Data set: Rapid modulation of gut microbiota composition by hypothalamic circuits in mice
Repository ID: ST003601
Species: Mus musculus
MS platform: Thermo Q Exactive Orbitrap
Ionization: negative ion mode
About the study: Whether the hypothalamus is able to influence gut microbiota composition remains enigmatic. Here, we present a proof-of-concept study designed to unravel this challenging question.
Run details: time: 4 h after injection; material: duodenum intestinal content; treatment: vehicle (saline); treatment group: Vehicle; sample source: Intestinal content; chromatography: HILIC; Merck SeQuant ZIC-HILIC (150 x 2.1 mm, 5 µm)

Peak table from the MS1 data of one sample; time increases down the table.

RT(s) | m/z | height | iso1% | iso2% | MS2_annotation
459 | 132.8691 | 1.5e6 | - | - |
459 | 436.2833 | 1.4e6 | - | - | C21H43NO6P-
459 | 229.1560 | 9.7e5 | - | - |
459 | 255.0187 | 8.9e5 | - | - |
463 | 89.0251 | 7.8e6 | - | - |
463 | 476.2779 | 4.3e6 | 26 | - |
463 | 660.3432 | 1.1e6 | 38 | - |
463 | 134.8663 | 9.5e5 | - | - |
466 | 480.3093 | 9.6e6 | 23 | - |
466 | 211.0021 | 3.7e6 | 6 | 29 |
466 | 239.0775 | 2.8e6 | 9 | - |
466 | 478.2939 | 2.6e6 | 29 | - | LPE 18:1, C23H46NO7P [M-H]-
466 | 367.0522 | 9.4e5 | - | - |
469 | 175.0258 | 4.0e8 | 7 | 1 | C6H7O6-
469 | 91.0044 | 1.5e8 | - | - |
469 | 351.0574 | 4.3e7 | 13 | 3 | C12H15O12-
469 | 238.0208 | 1.2e7 | 6 | 2 |
469 | 309.0464 | 3.3e6 | 12 | - |
469 | 115.0050 | 2.7e6 | 6 | - |
469 | 289.0175 | 1.6e6 | - | - |
469 | 243.0623 | 1.4e6 | - | - |
469 | 656.3427 | 1.2e6 | - | - |
472 | 452.2780 | 9.2e6 | 23 | - | LPE 16:0, C21H44NO7P [M-H]-
472 | 93.0086 | 1.4e6 | - | - |
472 | 91.0019 | 1.0e6 | - | - |
479 | 215.0335 | 7.5e6 | - | - |
479 | 61.9883 | 5.6e6 | - | - |
479 | 242.0521 | 4.8e6 | - | - |
479 | 92.0077 | 3.7e6 | - | - |
479 | 288.6194 | 3.0e6 | 26 | - |
479 | 301.0235 | 2.6e6 | - | - |
479 | 128.0367 | 2.3e6 | - | - |
479 | 217.0303 | 2.3e6 | 6 | - |
479 | 314.2085 | 1.2e6 | - | - |
479 | 231.9319 | 9.7e5 | - | - |
482 | 124.9927 | 1.6e7 | - | - |
482 | 80.9656 | 7.1e6 | - | - |
482 | 155.0110 | 1.1e6 | - | - |
489 | 826.5622 | 3.6e6 | 52 | 30 |
489 | 854.5951 | 9.4e5 | 51 | 16 |
495 | 179.0571 | 1.0e7 | 6 | 1 |
495 | 225.0622 | 9.0e6 | 8 | 2 |
495 | 300.1928 | 1.9e6 | 14 | - |
495 | 161.0467 | 1.0e6 | 5 | - |
499 | 164.0727 | 1.0e7 | 10 | - |
499 | 802.5627 | 4.9e6 | 46 | 17 | PC 34:2, C42H80NO8P [M+HCOO]-
499 | 830.5928 | 1.4e6 | 54 | 17 | PC 36:2, C44H84NO8P [M+HCOO]-
499 | 174.0999 | 1.1e6 | - | - |
508 | 194.1042 | 4.3e7 | 7 | 1 |
508 | 158.0411 | 1.1e6 | - | - |
508 | 295.6090 | 9.4e5 | 25 | - |
512 | 89.0251 | 1.2e7 | - | - |
512 | 130.0885 | 6.3e6 | 6 | - |
512 | 266.0879 | 1.1e6 | - | - |
512 | 330.2035 | 9.7e5 | 16 | - |
515 | 371.2301 | 2.7e6 | 15 | - |
515 | 105.0205 | 2.2e6 | 3 | - |
515 | 286.1770 | 2.1e6 | 15 | - |
515 | 227.1406 | 9.1e5 | 13 | - |
515 | 119.0362 | 9.1e5 | - | - |
518 | 182.9895 | 2.4e7 | 3 | - |
518 | 228.9944 | 1.5e7 | - | - |
518 | 112.9870 | 6.1e6 | 2 | - |
518 | 242.0520 | 3.0e6 | - | - |
518 | 128.0366 | 1.6e6 | - | - |
518 | 231.9320 | 1.5e6 | - | - |
518 | 126.9372 | 1.4e6 | - | - |
518 | 364.1880 | 1.3e6 | - | - |
518 | 283.0781 | 1.1e6 | - | - |
521 | 133.0155 | 1.4e7 | 4 | - |
521 | 201.1253 | 5.3e6 | 9 | - |
521 | 468.2826 | 9.1e5 | 25 | - |
524 | 235.0727 | 1.6e6 | - | - |
524 | 316.1879 | 1.0e6 | - | - |
528 | 167.0221 | 5.4e7 | 5 | - |
528 | 747.5667 | 5.2e6 | 43 | 11 |
528 | 737.5383 | 1.4e6 | 45 | 35 |
531 | 91.0044 | 1.6e8 | - | - |
531 | 80.9752 | 1.1e7 | - | - |
531 | 203.0834 | 1.8e6 | 11 | - |
534 | 217.0490 | 8.7e7 | 7 | 32 |
534 | 160.8432 | 1.7e7 | - | - |
534 | 162.8403 | 1.6e7 | - | - |
534 | 82.9723 | 1.0e7 | - | - |
534 | 181.0727 | 7.0e6 | 6 | - |
534 | 175.0257 | 5.4e6 | 6 | 2 | C6H7O6-
534 | 164.8371 | 5.0e6 | - | - |
534 | 226.9969 | 2.7e6 | 5 | - |
534 | 227.0777 | 2.2e6 | 5 | - | C7H15O8-
534 | 244.0674 | 1.0e6 | - | - |
537 | 256.0594 | 1.4e7 | 8 | 31 |
537 | 554.3028 | 6.0e6 | 27 | 28 |
537 | 564.3312 | 3.1e6 | 31 | - | LPC 18:2, C26H50NO7P [M+HCOO]-
537 | 70.9462 | 1.7e6 | - | - |
537 | 231.1352 | 1.1e6 | - | - |
541 | 558.3342 | 9.6e6 | 28 | 29 |
541 | 568.3627 | 4.4e6 | - | - | LPC 18:0, C26H54NO7P [M+HCOO]-
541 | 556.3184 | 1.7e6 | 33 | 13 |
541 | 289.0693 | 1.1e6 | - | - |
541 | 566.3472 | 8.9e5 | 30 | - |
544 | 296.6171 | 3.4e7 | 28 | - |
544 | 540.3299 | 1.2e7 | 25 | 5 | LPC 16:0, C24H50NO7P [M+HCOO]-
544 | 297.6150 | 2.3e6 | 31 | - |
547 | 530.3015 | 2.2e7 | 26 | 30 |
547 | 594.2413 | 6.0e6 | 28 | - |
550 | 217.0488 | 6.3e7 | - | - |
550 | 219.0460 | 2.1e7 | 6 | - |
550 | 148.0450 | 3.0e6 | - | - |
550 | 184.0213 | 2.4e6 | - | - |
550 | 245.0434 | 1.5e6 | 9 | - |
553 | 91.0044 | 1.3e8 | - | - |
553 | 72.9433 | 3.6e6 | - | - |
557 | 215.0336 | 3.5e8 | 7 | 33 |
557 | 119.0362 | 1.7e6 | - | - |
557 | 395.0963 | 1.3e6 | - | - |
560 | 218.9658 | 3.5e6 | 4 | 31 |
560 | 215.0423 | 2.1e6 | - | - |
563 | 80.9753 | 8.5e7 | 1 | 39 |
563 | 70.9462 | 5.1e6 | - | - |
563 | 140.9771 | 4.0e6 | - | - |
563 | 142.9741 | 4.0e6 | - | - |
563 | 195.9769 | 3.7e6 | - | - |
563 | 193.9799 | 2.9e6 | - | - |
563 | 87.9732 | 2.9e6 | - | - |
563 | 89.9704 | 1.9e6 | - | - |
563 | 197.9741 | 1.7e6 | - | - |
563 | 144.9711 | 1.2e6 | - | - |
563 | 248.9795 | 9.5e5 | - | - |
563 | 123.9506 | 9.1e5 | - | - |
566 | 199.0385 | 1.2e6 | - | - |
566 | 197.0230 | 8.9e5 | - | - |
570 | 160.8433 | 4.2e7 | 2 | 96 |
570 | 164.8372 | 1.3e7 | 2 | 10 |
570 | 197.8087 | 5.3e6 | 2 | 47 |
570 | 61.9883 | 4.4e6 | - | - |
570 | 195.8116 | 4.1e6 | 2 | - |
570 | 289.0695 | 3.5e6 | 11 | 31 |
570 | 158.8478 | 2.4e6 | - | - |
570 | 257.8192 | 2.3e6 | - | - |
570 | 245.0434 | 2.3e6 | - | - |
570 | 187.1096 | 1.3e6 | - | - |
573 | 175.0257 | 3.5e6 | 7 | - | C6H7O6-
573 | 226.9969 | 2.0e6 | 7 | - |
573 | 71.0139 | 1.1e6 | - | - |
573 | 132.8691 | 9.6e5 | - | - |
579 | 91.0044 | 1.7e8 | 2 | - |
579 | 61.9883 | 5.8e6 | - | - |
582 | 305.0180 | 2.7e6 | - | - |
582 | 258.1456 | 1.3e6 | - | - |
586 | 255.8222 | 2.4e6 | - | - |
586 | 217.1198 | 2.1e6 | - | - |
586 | 251.1037 | 1.5e6 | - | - |
586 | 187.8619 | 1.2e6 | - | - |
586 | 91.0015 | 1.2e6 | - | - |
586 | 189.8590 | 9.0e5 | - | - |
589 | 293.1141 | 1.1e6 | - | - |
592 | 124.0086 | 3.3e6 | - | - |
595 | 225.0622 | 1.9e8 | 8 | 1 |
595 | 179.0571 | 1.2e8 | 6 | 1 |
595 | 89.0251 | 2.3e7 | 3 | 1 |
595 | 161.0467 | 1.3e7 | 6 | 1 |
595 | 119.0363 | 1.1e7 | 4 | - |
595 | 113.0258 | 7.7e6 | 5 | - |
595 | 143.0361 | 7.1e6 | 6 | - |
595 | 242.0520 | 7.0e6 | 7 | 3 |
595 | 180.0674 | 6.7e6 | - | - |
595 | 61.9883 | 6.1e6 | - | - |
595 | 101.0254 | 5.3e6 | - | - |
595 | 117.0207 | 5.0e6 | - | - |
595 | 71.0139 | 4.3e6 | 3 | - |
595 | 131.0362 | 2.4e6 | 7 | - |
595 | 149.0466 | 2.3e6 | - | - |
595 | 87.0093 | 1.8e6 | - | - |
595 | 254.9816 | 1.4e6 | - | - |
595 | 190.0946 | 9.1e5 | - | - |
598 | 297.1455 | 1.3e6 | - | - |
601 | 152.0496 | 9.0e6 | - | - |
601 | 154.0466 | 2.9e6 | 5 | - |
601 | 163.0817 | 2.1e6 | - | - |
605 | 182.0467 | 1.3e6 | - | - |
608 | 128.0366 | 5.5e6 | - | - |
611 | 133.0156 | 3.4e7 | 4 | 1 | C4H5O5-
611 | 61.9883 | 6.0e6 | - | - |
611 | 111.0213 | 2.1e6 | 5 | - |
611 | 242.0521 | 1.5e6 | - | - |
611 | 245.9843 | 1.3e6 | - | - |
611 | 115.0050 | 1.2e6 | 5 | - |
611 | 174.0418 | 9.6e5 | - | - |
614 | 101.0255 | 7.4e6 | 4 | - |
614 | 182.9976 | 5.8e6 | - | - |
617 | 91.0044 | 2.0e8 | - | - |
617 | 231.9320 | 1.3e7 | - | - |
617 | 160.8432 | 8.7e6 | - | - |
617 | 162.8403 | 7.8e6 | - | - |
617 | 164.8372 | 2.5e6 | - | - |
617 | 257.8193 | 2.3e6 | - | - |
617 | 255.8221 | 2.2e6 | - | - |
617 | 152.9970 | 1.9e6 | - | - |
617 | 232.9314 | 1.2e6 | 21 | - |
617 | 187.8618 | 1.2e6 | - | - |
